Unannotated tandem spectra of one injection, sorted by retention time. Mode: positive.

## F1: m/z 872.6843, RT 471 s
184.073=24;
785.610=1;
785.646=2;
812.614=2;
813.568=4;
813.601=1;
814.627=100

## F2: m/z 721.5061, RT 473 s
59.062=4;
184.073=7;
185.073=1;
579.529=1;
580.536=13;
721.506=100

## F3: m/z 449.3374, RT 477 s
59.063=100;
410.308=2;
419.312=34;
449.337=96

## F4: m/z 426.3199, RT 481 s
104.107=1;
162.944=13;
184.075=2;
222.022=3;
264.271=9;
417.307=1;
417.323=2;
426.320=100

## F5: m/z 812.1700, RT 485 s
125.001=3;
146.983=2;
184.073=100;
185.076=6;
264.271=2;
613.619=2;
626.583=15;
627.536=5;
628.553=5;
628.599=4;
631.625=3;
652.585=5;
652.617=5;
653.607=4;
750.553=5;
750.579=5;
750.604=3;
751.556=5;
751.586=3;
752.532=3;
752.589=10;
776.597=16;
777.580=3;
787.661=28;
787.711=2;
788.591=4;
788.635=9;
788.674=18;
793.662=3;
793.678=6;
808.562=7;
809.598=5;
809.663=39;
810.604=14;
810.656=42;
812.161=44

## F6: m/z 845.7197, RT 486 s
184.073=18;
758.547=1;
786.564=3;
786.615=1;
787.665=100;
845.715=16

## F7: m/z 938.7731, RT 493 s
113.132=1;
149.023=17;
149.058=3;
167.036=5;
167.069=3;
184.071=1;
261.150=3;
279.158=8;
390.033=1;
391.284=100;
408.306=5;
419.352=23;
475.415=37;
531.478=7;
548.501=60;
851.643=4;
851.682=3;
938.773=26

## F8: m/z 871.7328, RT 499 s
184.075=20;
752.567=2;
784.574=1;
794.675=1;
811.605=1;
811.649=4;
813.681=100;
871.740=25

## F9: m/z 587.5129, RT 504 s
59.063=32;
177.112=1;
314.266=1;
587.511=100

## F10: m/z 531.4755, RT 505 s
57.073=25;
107.046=26;
147.044=46;
149.061=51;
222.122=100;
261.178=54;
475.419=18

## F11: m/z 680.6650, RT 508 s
59.063=12;
264.266=1;
383.319=1;
439.204=1;
495.267=5;
551.327=6;
586.617=1;
604.611=3;
607.358=1;
607.389=4;
607.422=1;
622.610=1;
663.454=21;
680.668=100

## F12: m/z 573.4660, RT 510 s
59.063=38;
384.317=3;
430.378=2;
573.468=100

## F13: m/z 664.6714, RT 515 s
59.061=7;
59.070=4;
135.113=4;
278.284=4;
279.286=2;
370.345=1;
439.208=4;
440.192=3;
496.263=1;
496.286=4;
551.342=2;
552.331=8;
606.599=2;
607.389=12;
608.382=10;
608.406=3;
629.509=9;
629.550=7;
646.535=1;
646.597=14;
646.642=22;
647.541=26;
647.673=18;
664.672=100

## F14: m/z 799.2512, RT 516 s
59.062=12;
149.024=9;
150.028=2;
167.034=4;
184.070=23;
279.155=4;
391.284=24;
392.287=27;
409.312=1;
796.627=4;
799.249=100

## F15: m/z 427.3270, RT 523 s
162.957=3;
240.034=3;
262.985=4;
264.269=20;
344.964=6;
418.320=26;
427.323=100

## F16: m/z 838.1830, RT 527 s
146.982=2;
654.617=70;
655.618=16;
778.605=100;
779.611=31;
835.033=2;
838.181=14

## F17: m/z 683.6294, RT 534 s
59.063=17;
67.055=1;
135.113=4;
147.113=1;
149.017=1;
161.132=2;
163.150=1;
176.150=2;
243.213=2;
265.275=2;
284.244=1;
293.227=3;
367.332=14;
368.343=18;
368.387=2;
383.322=1;
384.320=1;
385.311=1;
385.338=18;
385.361=3;
386.351=40;
410.328=2;
410.351=3;
438.365=3;
493.415=3;
524.462=4;
524.484=3;
545.286=4;
579.534=4;
623.324=3;
634.643=5;
648.577=10;
665.637=1;
666.461=18;
666.560=2;
683.628=100

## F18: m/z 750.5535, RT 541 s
59.064=1;
88.113=10;
102.128=1;
163.074=3;
264.269=1;
427.332=1;
432.357=4;
434.339=1;
633.627=5;
634.646=1;
644.640=1;
693.346=1;
709.378=61;
715.605=1;
750.554=100

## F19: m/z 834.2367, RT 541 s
184.074=3;
207.037=1;
221.083=2;
222.087=1;
223.080=1;
266.999=1;
281.051=6;
282.048=3;
283.045=3;
341.026=1;
342.009=1;
343.022=1;
355.072=10;
356.070=3;
356.086=1;
357.068=12;
415.036=1;
416.025=1;
417.039=3;
429.090=1;
430.089=1;
431.081=4;
505.091=1;
505.119=1;
579.139=2;
614.619=1;
650.586=1;
651.550=2;
775.514=2;
804.630=1;
815.684=1;
816.705=6;
817.214=4;
829.677=1;
831.577=1;
834.242=100

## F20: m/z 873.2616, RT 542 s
59.062=8;
59.085=1;
184.071=9;
786.599=24;
786.632=2;
815.693=17;
842.075=3;
843.052=1;
873.266=100

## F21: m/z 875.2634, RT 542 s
59.061=8;
184.074=23;
185.075=3;
691.617=9;
692.590=1;
692.606=4;
768.474=4;
787.589=5;
787.618=3;
788.611=13;
788.635=3;
815.563=1;
815.602=18;
815.650=4;
816.556=10;
816.582=15;
816.615=15;
816.654=16;
816.708=36;
817.737=20;
826.466=7;
837.651=4;
837.687=11;
844.656=4;
875.272=100

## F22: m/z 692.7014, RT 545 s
59.063=14;
88.114=1;
184.071=2;
347.154=1;
391.284=1;
403.240=1;
404.217=1;
404.252=2;
413.264=2;
460.303=3;
517.464=7;
577.518=4;
595.240=1;
657.635=1;
674.674=2;
675.581=4;
675.602=10;
686.631=3;
686.652=2;
692.701=100

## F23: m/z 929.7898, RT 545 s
59.062=6;
184.072=6;
185.076=2;
537.384=2;
538.373=2;
539.430=2;
593.245=3;
594.238=1;
602.528=1;
615.413=1;
630.444=1;
632.493=5;
633.638=1;
656.472=1;
746.631=1;
818.492=2;
828.663=5;
828.691=2;
842.646=3;
842.677=2;
842.707=2;
850.565=1;
869.559=1;
869.659=1;
870.658=3;
871.430=2;
877.632=1;
885.672=1;
894.729=3;
902.466=4;
929.785=100

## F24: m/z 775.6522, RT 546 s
59.061=15;
88.113=1;
184.074=24;
185.072=11;
715.476=5;
775.642=100

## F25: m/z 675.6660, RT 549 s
360.352=30;
640.627=100;
658.638=3;
675.658=19

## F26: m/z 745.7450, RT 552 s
88.077=3;
88.113=94;
184.071=4;
355.283=1;
639.607=1;
641.622=2;
710.530=1;
745.739=100

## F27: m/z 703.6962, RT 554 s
184.073=13;
313.322=1;
701.314=1;
703.697=100

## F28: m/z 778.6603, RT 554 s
59.062=1;
184.075=2;
193.017=5;
209.008=2;
221.049=17;
225.002=2;
237.044=6;
239.058=3;
253.040=1;
369.354=1;
419.249=4;
420.324=1;
431.282=1;
461.286=4;
473.331=18;
479.299=3;
489.325=4;
491.342=13;
507.341=1;
549.496=1;
575.480=1;
575.515=1;
696.584=7;
696.613=3;
718.571=1;
725.602=3;
725.620=5;
731.581=6;
743.624=73;
748.594=1;
760.638=1;
760.663=1;
760.693=1;
761.623=27;
761.730=1;
778.661=100

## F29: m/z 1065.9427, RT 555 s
113.133=1;
149.023=13;
167.034=4;
261.150=3;
279.160=7;
360.353=5;
391.285=100;
392.287=1;
408.311=4;
639.622=1;
640.628=73;
658.639=3;
675.665=29;
1065.937=27

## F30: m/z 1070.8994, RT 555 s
301.142=1;
413.267=99;
414.269=2;
663.461=2;
679.610=1;
680.620=100;
742.123=2;
1070.898=89

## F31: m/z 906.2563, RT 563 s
147.064=1;
184.074=5;
185.074=1;
207.033=1;
221.084=4;
266.999=1;
281.052=4;
295.103=1;
299.062=1;
341.019=5;
355.070=12;
359.035=1;
369.126=1;
400.980=1;
415.028=1;
429.088=18;
489.049=1;
503.115=2;
577.127=1;
680.619=1;
818.696=1;
870.766=1;
889.231=1;
889.582=1;
906.259=100

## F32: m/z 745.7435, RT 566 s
59.063=3;
88.076=2;
88.113=81;
184.072=4;
363.182=1;
745.742=100

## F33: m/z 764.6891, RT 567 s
102.127=19;
184.071=4;
185.076=2;
343.256=4;
413.252=1;
463.364=1;
464.379=2;
465.387=3;
466.399=3;
467.383=1;
467.402=2;
490.393=2;
491.397=3;
492.412=1;
493.424=2;
518.426=1;
549.463=2;
574.491=1;
575.509=1;
576.484=1;
577.476=1;
577.511=3;
578.523=2;
579.497=1;
579.533=7;
603.528=2;
605.549=4;
617.175=2;
680.619=1;
681.602=1;
682.626=7;
702.607=11;
729.700=1;
747.583=1;
747.650=2;
764.680=100

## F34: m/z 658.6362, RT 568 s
88.109=3;
135.117=3;
161.125=1;
203.179=1;
222.801=2;
222.904=2;
227.181=2;
249.824=2;
273.258=2;
283.013=2;
288.282=2;
310.043=6;
311.046=2;
360.354=18;
369.351=35;
370.352=24;
371.358=18;
385.344=2;
640.632=100;
640.666=2;
641.576=2;
641.594=11

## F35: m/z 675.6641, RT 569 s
360.352=16;
640.628=100;
658.637=2;
675.666=11

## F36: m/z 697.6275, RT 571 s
59.062=13;
59.067=5;
271.256=2;
369.353=5;
370.362=24;
399.359=5;
400.355=23;
697.630=100

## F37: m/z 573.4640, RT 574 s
59.063=40;
59.087=3;
95.087=2;
573.459=100

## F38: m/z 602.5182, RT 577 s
88.113=25;
212.113=12;
483.371=10;
602.514=100

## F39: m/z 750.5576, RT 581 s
88.112=17;
163.073=4;
339.290=2;
343.158=4;
369.366=2;
451.384=2;
715.644=4;
715.667=1;
750.558=100

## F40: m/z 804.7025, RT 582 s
184.073=9;
263.238=1;
284.304=1;
413.269=12;
414.268=13;
414.291=1;
505.426=7;
507.435=9;
519.428=1;
519.449=1;
519.501=1;
520.500=2;
522.498=1;
522.522=3;
531.404=3;
531.452=2;
533.442=2;
533.469=2;
535.479=1;
545.459=2;
547.448=1;
547.465=2;
547.494=2;
548.522=1;
561.457=1;
573.471=1;
573.497=1;
587.499=6;
601.501=1;
601.528=2;
621.478=2;
621.496=1;
745.477=5;
786.774=1;
787.659=1;
804.695=100

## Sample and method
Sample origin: Homo sapiens
Study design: Lipidomics of retinal exudates in Coats disease, comparing subretinal fluid and cyst/blood-derived material with plasma from patients and a control. Pooled plasma, lipid standards and experiment pools serve as quality and reference samples.
Clinical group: Coats disease
Material: plasma
Data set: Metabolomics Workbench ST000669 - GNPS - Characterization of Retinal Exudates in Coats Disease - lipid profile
